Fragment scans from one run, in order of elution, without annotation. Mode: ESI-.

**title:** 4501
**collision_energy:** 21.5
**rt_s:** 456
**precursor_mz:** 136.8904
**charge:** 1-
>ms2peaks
• 136.8905 | 100
• 93.0332 | 14
• 97.9334 | 2
• 93.9663 | 2
• 83.0004 | 1
$$$$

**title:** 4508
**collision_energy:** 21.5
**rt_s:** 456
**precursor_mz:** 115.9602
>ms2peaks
• 99.9243 | 100
• 100.9245 | 4
$$$$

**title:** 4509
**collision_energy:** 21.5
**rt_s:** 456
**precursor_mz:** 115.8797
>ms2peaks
• 99.9243 | 100
• 70.8569 | 14
$$$$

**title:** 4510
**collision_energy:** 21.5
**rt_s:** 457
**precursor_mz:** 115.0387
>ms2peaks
• 99.9244 | 100
• 68.9942 | 16
• 97.9300 | 11
$$$$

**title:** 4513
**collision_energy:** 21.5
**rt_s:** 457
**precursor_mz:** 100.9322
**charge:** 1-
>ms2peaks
• 100.9321 | 100
• 100.9246 | 32
• 99.9244 | 30
• 100.9641 | 1
• 100.8975 | 1
• 101.0230 | 1
$$$$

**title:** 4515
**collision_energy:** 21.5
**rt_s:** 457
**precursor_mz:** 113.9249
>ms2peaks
• 113.9249 | 100
• 68.9943 | 38
• 69.9976 | 37
• 97.9299 | 12
• 85.0015 | 1
$$$$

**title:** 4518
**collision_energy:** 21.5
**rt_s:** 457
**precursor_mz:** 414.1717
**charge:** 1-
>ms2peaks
• 369.1739 | 100
• 99.9244 | 59
• 144.9223 | 40
• 115.9193 | 40
• 100.9321 | 12
• 399.7616 | 7
• 360.1370 | 7
• 293.6823 | 7
• 343.4103 | 6
• 63.8908 | 6
$$$$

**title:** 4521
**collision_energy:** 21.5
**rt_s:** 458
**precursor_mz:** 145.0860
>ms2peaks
• 115.9194 | 100
• 100.9322 | 70
• 116.9194 | 10
• 99.9243 | 9
• 101.9320 | 4
• 116.9274 | 4
• 101.0594 | 3
• 83.0488 | 3
• 99.0801 | 2
$$$$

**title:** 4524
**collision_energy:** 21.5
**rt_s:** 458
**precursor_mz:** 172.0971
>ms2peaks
• 69.0046 | 100
• 111.0801 | 59
• 172.0968 | 51
• 69.0088 | 50
• 115.9189 | 8
• 95.0739 | 6
• 165.1380 | 6
$$$$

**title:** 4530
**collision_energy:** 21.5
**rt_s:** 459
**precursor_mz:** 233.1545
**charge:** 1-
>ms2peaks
• 233.1542 | 100
• 188.9417 | 1
• 83.0487 | 1
• 82.9680 | 1
• 209.8573 | 1
• 180.9044 | 1
$$$$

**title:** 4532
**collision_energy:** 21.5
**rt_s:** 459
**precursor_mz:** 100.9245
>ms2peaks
• 100.9246 | 100
• 83.9295 | 2
$$$$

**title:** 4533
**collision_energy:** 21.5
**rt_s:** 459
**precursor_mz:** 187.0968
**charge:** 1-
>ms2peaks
• 187.0969 | 100
• 125.0959 | 47
• 159.8930 | 12
• 143.8978 | 7
• 158.8918 | 7
• 142.8969 | 6
• 99.9245 | 3
• 126.0992 | 3
• 143.1066 | 2
• 113.9244 | 2
$$$$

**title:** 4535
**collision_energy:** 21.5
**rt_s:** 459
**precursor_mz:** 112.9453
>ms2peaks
• 68.9942 | 100
$$$$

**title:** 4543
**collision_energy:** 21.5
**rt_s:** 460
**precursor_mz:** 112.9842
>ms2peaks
• 68.9942 | 100
• 112.9842 | 10
$$$$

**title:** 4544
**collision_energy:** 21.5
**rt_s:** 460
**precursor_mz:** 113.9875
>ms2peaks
• 68.9943 | 100
• 69.9976 | 80
• 97.9299 | 27
• 113.9877 | 17
• 59.0488 | 3
• 78.0576 | 2
$$$$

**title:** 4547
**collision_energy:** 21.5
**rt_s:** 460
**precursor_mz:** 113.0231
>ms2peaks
• 68.9942 | 100
$$$$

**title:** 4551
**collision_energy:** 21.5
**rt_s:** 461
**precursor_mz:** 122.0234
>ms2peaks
• 122.0236 | 100
• 94.0286 | 34
• 75.0098 | 5
$$$$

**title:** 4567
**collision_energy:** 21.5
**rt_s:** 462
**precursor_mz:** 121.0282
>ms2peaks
• 121.0281 | 100
• 94.0286 | 2
• 110.0930 | 2
$$$$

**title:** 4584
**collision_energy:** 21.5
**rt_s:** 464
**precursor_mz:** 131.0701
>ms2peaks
• 113.9250 | 100
• 99.9244 | 58
• 87.0438 | 46
• 131.0700 | 26
• 85.0644 | 19
• 98.9374 | 11
$$$$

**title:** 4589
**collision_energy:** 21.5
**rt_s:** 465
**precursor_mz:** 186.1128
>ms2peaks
• 186.1126 | 100
• 125.0960 | 68
• 158.8925 | 14
• 142.8970 | 8
• 99.9241 | 5
• 142.0943 | 4
• 141.9045 | 4
• 157.0813 | 3
• 59.0126 | 3
• 106.0018 | 2
$$$$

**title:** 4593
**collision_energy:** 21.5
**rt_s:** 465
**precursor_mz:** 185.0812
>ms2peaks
• 141.0909 | 100
• 185.0810 | 69
• 70.0350 | 65
• 156.8937 | 56
• 140.8989 | 31
• 125.0959 | 25
• 123.0804 | 13
• 70.0309 | 13
• 97.0645 | 7
• 160.8272 | 7
$$$$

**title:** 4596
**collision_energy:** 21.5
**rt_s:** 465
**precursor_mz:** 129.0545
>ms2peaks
• 70.9832 | 100
• 85.0282 | 66
• 99.9242 | 61
• 129.0547 | 48
• 84.9837 | 38
• 101.0232 | 26
• 51.9989 | 25
• 52.9395 | 22
• 116.9275 | 21
$$$$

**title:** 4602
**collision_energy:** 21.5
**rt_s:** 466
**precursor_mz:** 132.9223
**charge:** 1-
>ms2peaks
• 115.9194 | 100
• 132.9222 | 20
• 100.9323 | 7
• 116.9197 | 4
$$$$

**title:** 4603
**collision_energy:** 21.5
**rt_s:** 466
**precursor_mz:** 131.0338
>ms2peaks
• 113.9250 | 100
• 87.0437 | 41
• 99.9244 | 31
• 131.0338 | 17
• 85.0644 | 16
• 113.0233 | 7
• 50.0259 | 6
$$$$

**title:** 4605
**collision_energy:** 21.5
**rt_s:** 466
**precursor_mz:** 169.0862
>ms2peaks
• 125.0959 | 100
• 169.0860 | 39
• 125.0595 | 14
• 71.0488 | 11
• 97.0647 | 8
• 64.9241 | 4
$$$$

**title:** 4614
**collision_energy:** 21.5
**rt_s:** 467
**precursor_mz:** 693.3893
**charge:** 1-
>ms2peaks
• 693.3891 | 100
• 77.0451 | 5
• 546.9435 | 3
• 74.0379 | 3
• 50.0554 | 3
• 57.9312 | 2
• 62.0828 | 2
$$$$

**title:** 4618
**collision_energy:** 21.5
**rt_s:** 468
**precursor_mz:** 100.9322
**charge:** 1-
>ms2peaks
• 100.9322 | 100
• 83.9292 | 1
$$$$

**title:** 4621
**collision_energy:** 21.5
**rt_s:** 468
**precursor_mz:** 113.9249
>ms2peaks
• 113.9249 | 100
• 68.9943 | 34
• 69.9976 | 31
• 97.9299 | 11
• 59.0488 | 2
• 66.9584 | 1
• 98.9410 | 1
$$$$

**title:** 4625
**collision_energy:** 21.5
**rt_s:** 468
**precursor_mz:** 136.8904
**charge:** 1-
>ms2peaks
• 136.8906 | 100
• 93.0330 | 13
• 120.9166 | 2
• 67.0363 | 2
• 53.9056 | 2
$$$$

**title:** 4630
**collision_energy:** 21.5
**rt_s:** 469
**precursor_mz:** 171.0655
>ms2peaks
• 127.0751 | 100
• 171.0653 | 26
• 111.0803 | 12
• 127.1110 | 11
• 59.0121 | 9
• 109.0640 | 9
• 115.9192 | 9
• 53.9000 | 7
$$$$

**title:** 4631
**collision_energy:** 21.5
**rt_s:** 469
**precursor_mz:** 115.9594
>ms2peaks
• 99.9244 | 100
• 70.4121 | 10
• 115.9592 | 6
$$$$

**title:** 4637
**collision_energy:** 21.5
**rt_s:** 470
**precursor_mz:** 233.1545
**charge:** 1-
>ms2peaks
• 233.1543 | 100
• 159.0652 | 2
• 83.0485 | 2
• 188.9422 | 1
• 75.0379 | 1
• 136.8689 | 1
$$$$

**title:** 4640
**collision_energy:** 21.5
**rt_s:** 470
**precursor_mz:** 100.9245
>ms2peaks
• 100.9246 | 100
• 69.0042 | 12
• 69.0085 | 9
$$$$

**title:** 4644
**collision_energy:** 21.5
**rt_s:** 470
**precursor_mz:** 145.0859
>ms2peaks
• 115.9194 | 100
• 100.9322 | 66
• 116.9193 | 8
• 99.9243 | 8
• 101.9325 | 8
• 116.9272 | 5
• 83.0486 | 3
• 101.0592 | 2
• 145.0859 | 2
$$$$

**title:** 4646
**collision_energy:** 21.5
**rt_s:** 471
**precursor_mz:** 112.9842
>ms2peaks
• 68.9942 | 100
• 112.9842 | 10
$$$$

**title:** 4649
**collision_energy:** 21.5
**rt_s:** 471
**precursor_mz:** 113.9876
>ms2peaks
• 68.9943 | 100
• 69.9977 | 74
• 97.9298 | 38
• 113.9876 | 16
• 59.0488 | 4
• 79.0601 | 3
• 100.9118 | 3
• 75.9424 | 3
$$$$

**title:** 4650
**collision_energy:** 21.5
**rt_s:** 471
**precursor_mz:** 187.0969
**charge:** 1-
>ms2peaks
• 187.0969 | 100
• 125.0959 | 46
• 159.8929 | 13
• 143.8977 | 9
• 158.8922 | 8
• 70.9831 | 6
• 142.8971 | 6
• 99.9244 | 2
• 113.9247 | 2
• 115.9191 | 2
$$$$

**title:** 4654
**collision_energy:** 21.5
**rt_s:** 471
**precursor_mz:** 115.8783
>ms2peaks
• 99.9244 | 100
• 115.8757 | 5
$$$$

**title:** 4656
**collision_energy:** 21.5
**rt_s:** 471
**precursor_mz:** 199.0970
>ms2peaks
• 155.1070 | 100
• 199.0967 | 87
• 71.0204 | 68
• 156.8938 | 52
• 110.9415 | 36
• 182.8592 | 32
• 99.9242 | 27
• 166.8906 | 23
• 154.8939 | 21
• 96.9247 | 20
$$$$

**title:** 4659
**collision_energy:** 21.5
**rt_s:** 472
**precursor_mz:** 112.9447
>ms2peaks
• 68.9942 | 100
$$$$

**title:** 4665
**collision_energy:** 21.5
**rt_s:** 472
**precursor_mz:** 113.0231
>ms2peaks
• 68.9942 | 100
• 69.2942 | 3
$$$$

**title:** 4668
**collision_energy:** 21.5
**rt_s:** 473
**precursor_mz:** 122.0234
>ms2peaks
• 122.0235 | 100
• 94.0284 | 28
• 58.0604 | 6
• 99.8990 | 6
$$$$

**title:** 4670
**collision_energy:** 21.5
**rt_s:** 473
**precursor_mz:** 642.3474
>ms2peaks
• 158.9745 | 100
• 115.9195 | 33
• 71.0035 | 22
• 100.9323 | 18
• 500.3687 | 6
• 256.8734 | 6
• 191.2078 | 6
• 327.0333 | 5
• 332.1326 | 5
• 234.1545 | 5
$$$$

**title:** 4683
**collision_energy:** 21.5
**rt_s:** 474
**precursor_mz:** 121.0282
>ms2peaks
• 121.0282 | 100
• 94.0281 | 7
• 73.9601 | 2
$$$$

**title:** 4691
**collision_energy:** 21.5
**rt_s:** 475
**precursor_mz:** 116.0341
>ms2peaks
• 99.9243 | 100
• 100.9244 | 4
$$$$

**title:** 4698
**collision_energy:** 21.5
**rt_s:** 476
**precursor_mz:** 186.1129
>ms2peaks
• 186.1127 | 100
• 125.0959 | 56
• 158.8922 | 14
• 142.8969 | 8
• 139.8882 | 4
• 141.9036 | 4
• 125.0588 | 3
• 97.0643 | 3
• 129.1684 | 2
$$$$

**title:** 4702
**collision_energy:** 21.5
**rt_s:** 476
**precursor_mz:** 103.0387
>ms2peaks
• 69.8999 | 100
• 57.0331 | 97
• 100.9246 | 76
• 69.8955 | 63
• 103.0388 | 54
• 99.9244 | 37
• 59.0122 | 15
• 53.0723 | 13
$$$$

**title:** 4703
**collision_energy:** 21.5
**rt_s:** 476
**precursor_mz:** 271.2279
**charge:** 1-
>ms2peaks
• 271.2279 | 100
• 112.9841 | 3
$$$$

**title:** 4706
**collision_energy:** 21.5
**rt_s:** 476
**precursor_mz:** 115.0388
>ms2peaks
• 99.9243 | 100
• 68.9943 | 15
• 97.9299 | 11
• 115.0387 | 2
$$$$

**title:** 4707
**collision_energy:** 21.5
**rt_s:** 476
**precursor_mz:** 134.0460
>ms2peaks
• 116.9195 | 100
• 134.0461 | 27
• 117.9175 | 18
• 101.9322 | 7
• 67.9914 | 3
• 117.9243 | 3
$$$$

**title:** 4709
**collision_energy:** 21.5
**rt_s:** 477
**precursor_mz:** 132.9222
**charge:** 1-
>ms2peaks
• 115.9194 | 100
• 132.9222 | 20
• 100.9323 | 7
• 116.9194 | 4
$$$$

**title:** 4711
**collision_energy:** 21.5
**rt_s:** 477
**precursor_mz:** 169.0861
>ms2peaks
• 125.0959 | 100
• 169.0861 | 39
• 71.0487 | 12
• 125.0598 | 10
• 97.0648 | 5
• 134.8926 | 5
• 142.8141 | 4
$$$$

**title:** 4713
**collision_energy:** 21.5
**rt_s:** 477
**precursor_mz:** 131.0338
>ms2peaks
• 113.9248 | 100
• 87.0439 | 38
• 99.9244 | 36
• 85.0643 | 22
• 131.0338 | 20
• 64.0054 | 6
$$$$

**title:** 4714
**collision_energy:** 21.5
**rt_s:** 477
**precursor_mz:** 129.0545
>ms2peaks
• 70.9849 | 100
• 99.9244 | 75
• 85.0280 | 57
• 70.9812 | 39
• 129.0547 | 31
• 84.9832 | 31
• 101.0230 | 24
• 59.9793 | 19
• 54.9424 | 18
$$$$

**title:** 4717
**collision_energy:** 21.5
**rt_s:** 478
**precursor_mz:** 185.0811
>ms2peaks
• 141.0910 | 100
• 185.0809 | 77
• 156.8939 | 71
• 140.8988 | 59
• 125.0957 | 22
• 71.0493 | 22
• 71.0535 | 18
• 123.0799 | 13
• 141.9040 | 8
• 145.9634 | 8
$$$$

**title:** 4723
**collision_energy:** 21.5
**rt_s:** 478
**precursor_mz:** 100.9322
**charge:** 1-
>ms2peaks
• 100.9321 | 100
• 83.9294 | 1
$$$$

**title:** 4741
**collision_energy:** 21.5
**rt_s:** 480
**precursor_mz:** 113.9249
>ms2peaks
• 113.9249 | 100
• 68.9943 | 29
• 69.9976 | 27
• 97.9299 | 11
• 104.9814 | 1
$$$$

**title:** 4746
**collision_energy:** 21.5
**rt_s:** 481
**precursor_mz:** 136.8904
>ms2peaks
• 136.8905 | 100
• 93.0333 | 18
• 57.0532 | 2
$$$$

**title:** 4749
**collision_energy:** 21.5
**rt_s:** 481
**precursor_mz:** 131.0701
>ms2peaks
• 113.9249 | 100
• 87.0437 | 41
• 99.9242 | 38
• 131.0701 | 26
• 85.0645 | 13
• 98.9378 | 7
• 76.0723 | 6
• 103.8683 | 6
• 74.0652 | 5
$$$$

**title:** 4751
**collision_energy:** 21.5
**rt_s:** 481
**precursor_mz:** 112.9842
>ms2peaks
• 68.9943 | 100
• 112.9842 | 11
$$$$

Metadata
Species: Solanum lycopersicum
MS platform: Thermo Q Exactive Plus Orbitrap
Preparation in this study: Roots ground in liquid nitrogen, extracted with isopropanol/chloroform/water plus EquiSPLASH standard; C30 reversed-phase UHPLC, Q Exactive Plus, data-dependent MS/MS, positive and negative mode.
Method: C30 reversed phase, negative mode
Strain: Moneymaker
Material: roots
Extract: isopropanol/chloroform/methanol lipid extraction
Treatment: control (no waterlogging)
Data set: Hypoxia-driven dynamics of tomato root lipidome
